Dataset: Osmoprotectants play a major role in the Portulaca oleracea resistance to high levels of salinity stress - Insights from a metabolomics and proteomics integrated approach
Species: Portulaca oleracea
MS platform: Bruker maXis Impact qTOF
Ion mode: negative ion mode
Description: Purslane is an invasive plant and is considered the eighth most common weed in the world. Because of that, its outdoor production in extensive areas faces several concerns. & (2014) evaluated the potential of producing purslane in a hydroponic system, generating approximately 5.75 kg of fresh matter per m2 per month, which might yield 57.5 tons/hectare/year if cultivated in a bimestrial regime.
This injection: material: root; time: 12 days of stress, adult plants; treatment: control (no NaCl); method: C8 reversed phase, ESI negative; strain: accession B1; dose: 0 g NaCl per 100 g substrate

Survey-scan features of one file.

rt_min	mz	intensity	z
0.08	207.0	2.5e3	-
0.09	113.0	8.6e4	1
0.09	325.2	7.8e2	-
0.09	452.9	5.8e4	1
0.09	181.0	1.8e4	1
0.09	658.9	9.5e2	-
0.09	759.4	8.8e2	-
0.10	316.9	1.0e5	1
0.10	249.0	8.4e4	1
0.10	384.9	7.0e4	1
0.10	520.9	4.3e4	1
0.10	588.9	4.1e4	1
0.10	894.8	5.2e3	1
0.10	758.9	2.8e3	1
0.10	929.3	1.8e3	-
0.10	793.4	1.3e3	-
0.10	724.9	1.9e4	1
0.10	860.8	1.5e4	1
0.10	928.8	9.9e3	1
0.10	996.8	7.3e3	1
0.10	826.9	5.8e3	1
0.10	962.8	4.0e3	1
0.10	963.3	1.5e3	-
0.10	306.9	6.6e2	-
0.11	656.9	2.3e4	1
0.11	792.9	2.0e4	1
0.11	861.3	2.0e3	-
0.11	895.3	1.8e3	-
0.11	827.4	1.7e3	-
0.11	997.3	1.5e3	-
0.11	179.0	6.5e2	-
0.65	97.0	1.0e3	-
0.73	531.9	1.4e3	-
0.73	615.9	9.2e2	-
0.73	277.0	8.3e2	-
0.74	386.9	7.2e3	-
0.74	388.9	3.8e3	1
0.74	131.0	2.3e3	-
0.74	159.0	9.1e3	1
0.74	500.9	6.0e3	-
0.74	502.9	4.8e3	1
0.74	501.9	3.9e3	-
0.74	303.9	2.4e3	-
0.74	616.9	1.6e3	1
0.75	273.0	3.2e4	1
0.75	115.0	6.2e3	1
0.75	614.9	1.5e3	-
0.75	504.9	1.5e3	-
0.75	417.9	1.2e3	-
0.75	387.9	3.1e3	-
0.76	304.9	8.9e2	-
0.79	235.9	1.9e3	-
0.80	326.9	8.4e2	-
0.82	113.0	1.0e4	-
0.82	364.9	5.6e3	-
0.82	264.9	2.7e3	-
0.82	196.9	2.1e3	-
0.82	500.8	8.8e2	-
0.82	332.9	7.7e2	-
0.83	280.9	5.9e3	-
0.83	448.8	3.0e3	-
0.83	348.9	2.7e3	-
0.83	432.9	2.1e3	-
0.83	464.8	2.0e3	-
0.83	516.8	1.8e3	-
0.83	212.9	1.5e3	-
0.83	298.9	1.4e3	-
0.83	600.8	1.4e3	-
0.83	548.8	1.3e3	-
0.83	366.9	1.2e3	-
0.83	450.8	9.0e2	-
0.83	416.9	6.4e2	-
0.83	129.0	1.3e4	-
0.83	296.9	6.1e3	-
0.83	532.8	2.2e3	-
0.83	382.8	1.4e3	-
0.83	616.8	1.2e3	-
0.83	282.9	9.7e2	-
0.83	466.8	8.8e2	-
0.83	534.8	8.7e2	-
0.83	700.7	8.2e2	-
0.83	131.0	7.1e2	-
0.84	380.8	3.6e3	-
0.87	207.0	2.0e3	-
0.87	205.0	1.2e3	-
0.90	225.1	2.4e3	-
0.91	179.1	1.3e3	-
0.91	341.1	2.7e3	-
0.92	132.0	8.0e2	-
0.92	333.1	9.9e3	1
0.92	439.1	2.0e3	-
0.92	202.9	1.6e3	-
0.92	387.1	8.7e2	-
0.94	292.9	4.1e3	-
0.94	259.0	2.4e3	-
0.94	390.9	1.5e3	-
0.94	357.0	6.0e2	-
0.95	79.0	3.1e4	-
0.95	176.9	1.8e3	-
0.95	431.0	7.9e2	-
0.95	308.9	7.9e2	-
0.97	195.1	1.8e3	-
0.97	194.9	3.9e3	-
0.98	97.0	4.9e4	-
0.98	187.0	3.9e3	-
0.99	99.0	1.6e3	-
0.99	183.9	7.5e2	-
1.00	89.0	5.7e4	1
1.00	277.0	8.3e2	-
1.00	231.9	3.1e3	-
1.00	466.8	7.5e2	-
1.01	87.9	5.4e3	-
1.01	103.9	8.2e2	-
1.01	187.9	1.8e3	-
1.01	209.0	1.3e3	-
1.02	371.1	1.4e3	-
1.03	245.0	2.0e3	-
1.03	237.1	9.3e2	-
1.06	223.0	8.1e2	-
1.11	387.1	7.8e2	-
1.16	267.1	5.1e3	-
1.17	565.0	8.6e2	-
1.18	179.1	1.5e4	1
1.18	521.2	3.6e3	-
1.19	773.2	1.1e3	-
1.19	781.2	9.4e2	-
1.20	341.1	2.4e5	1
1.20	387.1	8.2e4	1
1.20	683.2	6.9e4	1
1.20	431.1	1.8e4	1
1.20	729.2	5.6e3	1
1.20	439.1	3.2e3	-
1.25	484.0	1.2e3	-
1.26	377.1	1.5e3	-
1.26	113.0	5.7e2	-
1.33	113.0	7.8e2	-
1.34	389.1	7.2e2	-
1.34	685.2	8.2e2	-
1.35	342.1	9.0e3	-
1.35	683.2	7.8e3	-
1.35	729.2	9.4e2	-
1.38	475.1	9.4e2	-
1.42	134.0	1.0e3	-
1.42	89.0	6.2e2	-
1.43	289.0	1.2e3	-
1.44	133.0	2.0e4	-
1.44	115.0	6.9e3	-
1.46	89.0	8.6e2	-
1.52	191.0	9.0e2	-
1.57	89.0	5.6e2	-
1.64	281.1	1.7e3	-
1.69	549.2	9.6e2	-
2.55	129.0	6.4e2	-
2.56	191.0	1.5e4	1
2.56	111.0	4.1e3	-
2.56	405.0	1.2e3	-
2.56	87.0	1.1e3	-
2.56	173.0	7.8e2	-
2.57	85.0	7.4e2	-
2.71	97.0	8.0e2	-
2.73	204.0	1.1e3	-
2.76	203.0	1.2e4	-
2.77	225.0	8.4e2	-
2.78	429.0	6.4e2	-
3.55	166.1	8.9e2	-
4.04	113.0	5.5e2	-
4.38	97.0	5.3e2	-
4.43	113.0	5.5e2	-
6.01	113.0	8.2e2	-
6.25	314.1	7.2e2	-
6.34	425.0	1.1e3	-
6.40	197.0	1.2e3	-
6.46	439.1	9.9e2	-
6.47	153.1	4.9e3	-
6.52	313.1	7.9e2	-
6.54	383.1	1.6e3	-
6.55	351.1	2.9e3	-
6.55	315.1	5.9e4	1
6.55	631.2	3.5e3	1
6.55	353.1	1.0e3	-
6.55	653.2	1.0e3	-
6.57	113.0	7.7e2	-
6.62	209.0	5.8e2	-
6.70	123.0	8.3e2	-
6.72	153.1	1.8e3	-
6.72	298.1	1.0e3	-
6.78	209.0	8.4e2	-
6.79	480.2	6.6e2	-
6.81	409.2	1.4e3	-
6.82	113.0	7.5e2	-
6.87	313.1	1.9e3	-
6.88	153.1	2.4e3	-
6.93	203.1	1.5e3	-
7.03	409.2	1.1e3	-
7.03	284.1	5.5e3	1
7.35	357.1	1.0e3	-
7.43	407.1	1.3e3	-
7.52	407.1	1.0e3	-
7.55	348.1	1.4e4	1
7.55	416.1	1.8e3	-
